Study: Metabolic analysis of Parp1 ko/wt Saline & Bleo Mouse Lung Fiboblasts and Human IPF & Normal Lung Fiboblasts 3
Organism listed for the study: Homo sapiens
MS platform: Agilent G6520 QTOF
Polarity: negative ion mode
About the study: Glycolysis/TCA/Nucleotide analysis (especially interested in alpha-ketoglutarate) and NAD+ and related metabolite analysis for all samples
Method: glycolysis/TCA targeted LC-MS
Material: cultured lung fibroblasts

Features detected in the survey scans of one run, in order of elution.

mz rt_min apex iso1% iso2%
444.983 11.95 1.4e3 - -
444.897 11.95 1.3e3 - -
574.908 11.95 1.3e3 - -
444.817 11.95 8.2e2 - -
427.015 11.96 3.1e3 - -
419.062 11.96 2.2e3 - -
492.903 11.96 1.4e3 - -
484.892 11.96 1.0e3 - -
590.935 11.96 1.0e3 - -
310.935 11.96 8.5e2 - -
470.776 11.96 8.1e2 - -
329.989 11.96 7.9e2 - -
680.951 11.96 7.8e2 - -
492.987 11.98 3.3e3 - -
574.988 11.98 1.8e3 - -
307.113 11.98 1.5e3 - -
232.923 11.98 1.3e3 - -
526.898 11.98 9.8e2 - -
392.932 11.98 8.9e2 - -
532.979 11.99 1.9e3 - -
238.965 11.99 1.1e3 - -
614.981 11.99 1.0e3 - -
656.988 11.99 9.3e2 - -
550.852 11.99 8.7e2 - -
410.900 12.01 1.8e3 - -
173.100 12.01 9.4e2 - -
556.938 12.01 9.4e2 - -
208.069 12.01 7.9e2 - -
469.027 12.03 1.9e3 - -
286.898 12.03 1.3e3 - -
346.924 12.03 9.6e2 - -
208.931 12.03 8.8e2 - -
598.860 12.03 8.4e2 - -
364.976 12.03 8.0e2 - -
298.840 12.03 7.6e2 - -
468.943 12.04 2.1e3 - -
344.931 12.04 2.1e3 - -
516.858 12.04 9.6e2 - -
458.819 12.04 7.7e2 - -
253.217 12.06 1.1e3 - -
306.853 12.06 9.8e2 - -
264.924 12.06 9.2e2 - -
434.946 12.08 2.0e3 - -
581.955 12.08 9.3e2 - -
516.948 12.09 1.4e3 - -
474.937 12.09 1.0e3 - -
428.930 12.09 1.0e3 - -
388.027 12.09 9.8e2 - -
632.936 12.09 8.8e2 - -
368.975 12.11 3.3e3 - -
322.966 12.11 1.7e3 - -
984.010 12.11 1.2e3 - -
335.072 12.11 1.0e3 - -
257.046 12.11 9.6e2 - -
283.067 12.13 1.5e3 - -
340.987 12.13 1.1e3 - -
574.903 12.13 1.1e3 - -
378.927 12.13 8.1e2 - -
392.934 12.14 1.3e3 - -
376.902 12.14 9.3e2 - -
156.961 12.14 8.6e2 - -
258.987 12.16 1.3e3 - -
484.893 12.16 1.1e3 - -
492.818 12.16 9.8e2 - -
590.928 12.16 8.6e2 - -
550.859 12.16 8.4e2 - -
247.982 12.16 7.6e2 - -
509.016 12.18 1.4e3 - -
286.894 12.18 1.4e3 - -
453.090 12.18 1.3e3 - -
337.234 12.18 9.1e2 - -
310.931 12.19 1.0e3 - -
320.884 12.19 8.3e2 - -
299.004 12.21 9.9e2 - -
484.975 12.26 8.4e2 - -
346.844 12.28 7.7e2 - -
270.941 12.29 2.1e3 - -
328.899 12.29 1.7e3 - -
179.055 12.29 1.2e3 - -
532.890 12.29 7.9e2 - -
334.897 12.29 7.7e2 - -
352.943 12.31 2.4e3 - -
225.095 12.31 8.5e2 - -
468.863 12.31 8.4e2 - -
458.905 12.31 8.2e2 - -
257.045 12.31 8.2e2 - -
516.784 12.33 9.8e2 - -
388.849 12.33 8.9e2 - -
526.893 12.33 7.8e2 - -
400.868 12.33 7.7e2 - -
204.970 12.34 2.9e3 - -
193.052 12.34 1.0e3 - -
434.860 12.34 9.3e2 - -
392.851 12.36 1.1e3 - -
362.810 12.36 8.3e2 - -
164.977 12.38 1.1e3 - -
173.103 12.39 1.8e3 - -
258.849 12.39 8.8e2 - -
1007.986 12.39 8.2e2 - -
468.852 12.41 8.7e2 - -
304.855 12.43 1.8e3 - -
217.118 12.43 9.0e2 - -
444.979 12.43 8.2e2 - -
258.985 12.44 1.3e3 - -
458.824 12.44 9.2e2 - -
130.086 12.44 8.9e2 - -
282.890 12.46 1.2e3 - -
376.903 12.46 7.6e2 - -
294.902 12.48 1.4e3 - -
257.042 12.49 1.1e3 - -
270.941 12.51 2.0e3 - -
426.846 12.51 9.5e2 - -
240.881 12.53 1.3e3 - -
470.774 12.53 1.0e3 - -
346.845 12.53 8.5e2 - -
188.938 12.54 3.3e3 - -
280.892 12.54 1.5e3 - -
574.744 12.54 9.7e2 - -
264.923 12.54 9.2e2 - -
755.978 12.56 1.1e3 - -
171.137 12.57 1.3e3 - -
450.813 12.57 1.1e3 - -
437.071 12.57 8.4e2 - -
510.770 12.57 8.3e2 - -
982.302 12.59 9.1e2 - -
412.816 12.59 8.3e2 - -
470.779 12.59 8.1e2 - -
285.100 12.61 1.2e3 - -
320.970 12.62 1.6e3 - -
164.974 12.62 9.8e2 - -
556.782 12.62 8.3e2 - -
344.848 12.64 1.2e3 - -
1063.018 12.64 7.9e2 - -
404.804 12.66 1.0e3 - -
468.779 12.66 9.2e2 - -
354.858 12.67 9.7e2 - -
450.890 12.67 8.0e2 - -
286.893 12.69 1.7e3 - -
228.930 12.69 1.3e3 - -
247.036 12.71 1.9e3 - -
306.852 12.71 1.3e3 - -
257.046 12.71 8.7e2 - -
258.987 12.72 1.2e3 - -
254.959 12.72 1.0e3 - -
453.093 12.74 2.4e3 - -
434.943 12.74 1.0e3 - -
470.101 12.74 1.0e3 - -
450.809 12.74 8.6e2 - -
280.893 12.76 1.1e3 - -
386.852 12.76 1.0e3 - -
246.897 12.77 2.8e3 - -
310.932 12.77 1.2e3 - -
1080.008 12.77 9.0e2 - -
458.823 12.77 8.7e2 - -
173.008 12.77 7.7e2 - -
346.850 12.77 7.7e2 - -
400.867 12.77 7.5e2 - -
352.860 12.79 2.7e3 - -
171.134 12.79 8.4e2 - -
288.891 12.79 7.9e2 - -
180.927 12.81 1.7e3 - -
248.897 12.81 9.2e2 - -
257.043 12.81 8.1e2 - -
225.085 12.82 2.3e3 - -
984.004 12.82 1.5e3 - -
94.980 12.82 1.1e3 - -
492.983 12.82 8.3e2 - -
203.103 12.84 2.6e3 - -
410.819 12.84 1.3e3 - -
402.811 12.84 8.4e2 - -
978.979 12.84 7.6e2 - -
249.034 12.86 1.1e3 - -
130.087 12.86 8.9e2 - -
296.843 12.86 8.2e2 - -
232.926 12.89 1.1e3 - -
261.058 12.89 1.0e3 - -
468.101 12.91 1.2e3 - -
327.044 12.92 1.8e3 - -
228.930 12.92 1.2e3 - -
171.137 12.92 1.0e3 - -
346.850 12.92 8.5e2 - -
264.925 12.92 8.0e2 - -
122.966 12.94 1.1e3 - -
354.856 12.94 1.0e3 - -
247.040 12.96 2.4e3 - -
238.884 12.96 1.4e3 - -
304.855 12.97 1.8e3 - -
241.216 12.97 1.7e3 - -
267.025 12.97 1.3e3 - -
156.958 12.97 1.1e3 - -
362.815 12.97 9.3e2 - -
581.957 12.97 9.1e2 - -
450.813 12.99 8.1e2 - -
257.043 12.99 8.0e2 - -
324.988 12.99 7.6e2 - -
270.942 13.01 1.5e3 - -
298.840 13.01 8.2e2 - -
303.001 13.04 2.1e3 - -
362.969 13.04 8.5e2 - -
261.061 13.04 7.6e2 - -
263.013 13.06 1.7e3 - -
232.927 13.06 1.1e3 - -
152.996 13.06 8.6e2 - -
258.847 13.07 1.5e3 - -
402.810 13.09 7.8e2 - -
284.268 13.11 1.3e3 - -
280.893 13.11 9.9e2 - -
208.935 13.11 7.6e2 - -
179.055 13.12 1.7e3 - -
256.851 13.14 1.5e3 - -
286.060 13.14 1.2e3 - -
362.974 13.14 7.7e2 - -
247.036 13.15 1.8e3 - -
176.042 13.15 1.0e3 - -
436.077 13.15 9.2e2 - -
364.810 13.15 8.9e2 - -
378.103 13.17 1.5e3 - -
352.944 13.17 1.0e3 - -
1176.234 13.17 9.6e2 44 -
328.898 13.20 1.2e3 - -
387.022 13.20 1.2e3 - -
307.068 13.20 1.2e3 - -
410.981 13.20 1.0e3 - -
263.009 13.22 1.4e3 - -
200.888 13.22 1.3e3 - -
228.931 13.22 8.7e2 - -
390.102 13.24 8.0e2 - -
366.056 13.29 1.1e3 - -
121.028 13.29 1.1e3 - -
881.023 13.30 3.0e3 - -
299.005 13.30 8.4e2 - -
309.101 13.32 8.8e2 - -
156.966 13.34 1.1e3 - -
157.005 13.35 8.2e2 - -
171.133 13.39 9.9e2 - -
193.051 13.39 9.8e2 - -
85.029 13.40 2.3e3 - -
87.008 13.40 2.2e3 - -
190.035 13.40 2.1e3 - -
147.029 13.40 1.6e3 - -
959.978 13.40 1.5e3 - -
270.946 13.40 9.9e2 - -
174.014 13.42 2.2e3 - -
255.010 13.42 1.5e3 - -
171.101 13.42 1.2e3 - -
129.088 13.42 8.6e2 - -
101.020 13.42 7.8e2 - -
347.023 13.44 1.5e3 - -
83.013 13.44 1.2e3 - -
194.987 13.44 8.6e2 - -
304.935 13.44 8.4e2 - -
209.988 13.45 1.1e3 - -
1063.021 13.45 9.0e2 - -
157.009 13.45 8.3e2 - -
145.013 13.47 2.3e3 - -
229.997 13.47 1.7e3 - -
173.100 13.47 1.3e3 - -
156.964 13.47 1.3e3 - -
234.983 13.47 8.9e2 - -
248.891 13.47 8.4e2 - -
263.010 13.49 7.9e2 - -
334.895 13.49 7.8e2 - -
305.021 13.52 1.5e3 - -
204.968 13.54 1.4e3 - -
258.847 13.54 1.4e3 - -
908.052 13.55 2.2e3 28 -
780.026 13.55 2.0e3 - -
968.000 13.55 1.5e3 - -
978.977 13.55 8.0e2 - -
273.038 13.57 1.6e3 - -
173.103 13.57 1.3e3 - -
273.035 13.59 1.9e3 - -
116.034 13.59 1.0e3 - -
227.200 13.60 1.6e3 - -
346.073 13.60 9.0e2 - -
382.051 13.62 2.0e3 - -
180.928 13.62 1.4e3 - -
270.943 13.64 8.5e2 - -
747.497 13.64 8.2e2 - -
145.097 13.65 3.0e3 - -
719.464 13.65 2.6e3 59 -
721.480 13.67 2.0e3 - -
222.937 13.69 1.3e3 - -
230.918 13.69 7.7e2 - -
198.964 13.70 1.2e3 - -
241.216 13.72 1.5e3 - -
256.852 13.72 1.3e3 - -
722.484 13.74 1.1e3 - -
267.076 13.74 9.4e2 - -
437.073 13.75 2.3e3 24 -
724.497 13.75 1.2e3 - -
267.073 13.75 9.2e2 - -
240.883 13.75 8.8e2 - -
286.898 13.77 1.1e3 - -
174.010 13.77 8.2e2 - -
285.099 13.78 1.4e3 - -
723.495 13.80 2.5e3 50 -
254.960 13.80 1.0e3 - -
238.886 13.83 9.4e2 - -
193.045 13.85 1.5e3 - -
248.895 13.85 7.7e2 - -
258.847 13.87 1.3e3 - -
669.451 13.87 7.7e2 - -
696.467 13.88 1.8e3 - -
256.849 13.88 9.9e2 - -
241.216 13.92 1.7e3 - -
333.061 13.92 1.5e3 - -
693.447 13.92 8.4e2 - -
699.493 13.93 1.6e3 - -
983.999 13.93 1.4e3 - -
697.477 13.95 1.8e3 48 -
254.959 13.95 7.7e2 - -
284.266 13.97 1.5e3 - -
223.020 13.97 1.3e3 - -
115.000 13.97 1.0e3 - -
333.056 13.98 2.1e3 - -
204.004 14.00 8.7e2 - -
1010.023 14.02 8.7e2 - -
232.923 14.03 2.0e3 - -
208.932 14.05 9.4e2 - -
200.890 14.05 8.0e2 - -
168.026 14.07 1.9e3 - -
204.002 14.07 1.2e3 - -
227.198 14.08 1.2e3 - -
288.055 14.08 1.1e3 - -
122.965 14.10 8.8e2 - -
193.053 14.10 8.6e2 - -
111.016 14.12 2.6e3 - -
286.904 14.12 1.1e3 - -
984.011 14.15 1.2e3 - -
286.909 14.17 1.0e3 - -
129.091 14.17 9.7e2 - -
180.925 14.17 8.8e2 - -
200.888 14.17 8.0e2 - -
247.040 14.20 2.3e3 - -
198.966 14.20 7.7e2 - -
674.482 14.22 1.7e3 - -
249.032 14.22 1.3e3 - -
208.935 14.23 1.3e3 - -
259.021 14.23 8.3e2 - -
259.973 14.23 7.8e2 - -
269.928 14.27 1.8e3 - -
194.003 14.27 1.8e3 - -
251.968 14.27 9.2e2 - -
213.967 14.28 2.9e3 - -
807.988 14.28 1.5e3 - -
390.966 14.28 9.9e2 - -
236.014 14.30 3.3e3 - -
388.969 14.30 2.0e3 - -
310.032 14.30 1.2e3 - -
271.925 14.30 9.5e2 - -
581.958 14.32 9.3e2 - -
259.977 14.32 8.0e2 - -
1010.031 14.32 7.8e2 - -
71.014 14.33 3.1e3 - -
303.023 14.33 2.4e3 - -
641.049 14.33 1.8e3 - -
325.006 14.33 1.5e3 - -
643.431 14.33 1.1e3 - -
800.467 14.33 1.1e3 48 -
346.997 14.35 2.9e3 - -
663.032 14.35 2.2e3 26 -
508.012 14.35 1.9e3 - -
124.013 14.35 1.6e3 - -
322.039 14.35 1.5e3 - -
543.988 14.35 1.0e3 - -
480.021 14.35 9.6e2 - -
464.048 14.36 2.9e3 - -
778.489 14.38 8.7e2 - -
176.045 14.41 8.6e2 - -
478.066 14.43 1.5e3 - -
500.047 14.45 2.4e3 - -
456.085 14.45 1.1e3 - -
522.029 14.45 1.0e3 - -
190.048 14.46 1.6e3 - -
317.038 14.46 1.6e3 - -
984.005 14.46 1.3e3 - -
361.002 14.46 1.2e3 - -
1005.963 14.46 1.0e3 - -
487.098 14.46 9.7e2 - -
402.986 14.48 1.1e3 - -
514.063 14.50 2.8e3 - -
169.031 14.50 2.3e3 - -
523.073 14.50 1.3e3 - -
656.134 14.50 1.1e3 - -
536.044 14.50 9.5e2 - -
492.079 14.53 1.6e3 - -
672.467 14.53 1.0e3 - -
814.490 14.53 7.7e2 - -
250.029 14.55 2.1e3 - -
634.153 14.55 1.2e3 - -
656.127 14.56 9.5e2 - -
544.054 14.56 8.3e2 - -
331.054 14.58 3.0e3 - -
418.997 14.58 7.7e2 - -
353.036 14.60 2.8e3 - -
550.060 14.60 1.9e3 27 -
719.096 14.60 7.7e2 - -
375.017 14.63 2.3e3 - -
129.089 14.65 9.3e2 - -
